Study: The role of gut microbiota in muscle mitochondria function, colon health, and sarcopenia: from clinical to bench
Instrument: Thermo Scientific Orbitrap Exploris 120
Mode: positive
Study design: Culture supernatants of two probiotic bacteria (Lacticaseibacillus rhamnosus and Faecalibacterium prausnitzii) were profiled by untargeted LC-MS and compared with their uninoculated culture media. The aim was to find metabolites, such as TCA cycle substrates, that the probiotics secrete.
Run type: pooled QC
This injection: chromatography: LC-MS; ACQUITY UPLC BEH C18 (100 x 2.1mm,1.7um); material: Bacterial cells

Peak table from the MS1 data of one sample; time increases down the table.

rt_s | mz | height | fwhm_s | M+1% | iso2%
167 | 514.3 | 4.9e5 | 2 | - | -
168 | 528.3 | 6.2e6 | 4 | - | -
168 | 619.3 | 2.4e6 | 3 | 35 | -
168 | 419.2 | 2.0e6 | 3 | 23 | -
168 | 751.5 | 1.1e6 | 3 | 38 | -
168 | 669.4 | 1.1e6 | 3 | 38 | -
168 | 926.5 | 1.0e6 | 3 | - | -
168 | 394.2 | 8.1e5 | 3 | - | -
168 | 499.3 | 7.2e5 | 3 | - | -
168 | 575.3 | 7.0e5 | 4 | - | -
168 | 494.3 | 5.3e5 | 5 | - | -
168 | 625.4 | 4.9e5 | 4 | - | -
169 | 368.2 | 4.6e6 | 3 | 20 | -
169 | 303.1 | 2.3e6 | 6 | - | -
169 | 568.3 | 2.3e6 | 4 | 32 | 14
169 | 326.2 | 2.0e6 | 5 | - | -
169 | 1059.6 | 1.2e6 | 3 | 69 | -
169 | 739.5 | 1.2e6 | 3 | - | -
169 | 226.1 | 1.1e6 | 3 | - | -
169 | 724.4 | 1.1e6 | 4 | - | -
169 | 273.1 | 9.0e5 | 9 | - | -
169 | 724.8 | 8.4e5 | 3 | - | -
169 | 164.1 | 8.2e5 | 3 | - | -
169 | 739.8 | 7.7e5 | 3 | - | -
169 | 710.1 | 6.7e5 | 3 | - | -
169 | 633.4 | 6.2e5 | 3 | - | -
169 | 450.2 | 6.2e5 | 7 | - | -
169 | 782.1 | 6.0e5 | 7 | - | -
169 | 808.4 | 5.7e5 | 7 | - | -
169 | 709.8 | 5.2e5 | 4 | - | -
169 | 753.1 | 5.1e5 | 4 | - | -
169 | 510.3 | 5.1e5 | 5 | - | -
169 | 737.8 | 5.0e5 | 6 | - | -
169 | 695.4 | 4.6e5 | 8 | - | -
169 | 319.1 | 4.6e5 | 3 | - | -
169 | 130.1 | 6.8e6 | 7 | - | -
169 | 589.3 | 3.4e6 | 3 | 28 | -
169 | 177.1 | 2.6e6 | 3 | - | -
169 | 194.2 | 2.1e6 | 5 | - | -
169 | 547.3 | 2.1e6 | 5 | 30 | -
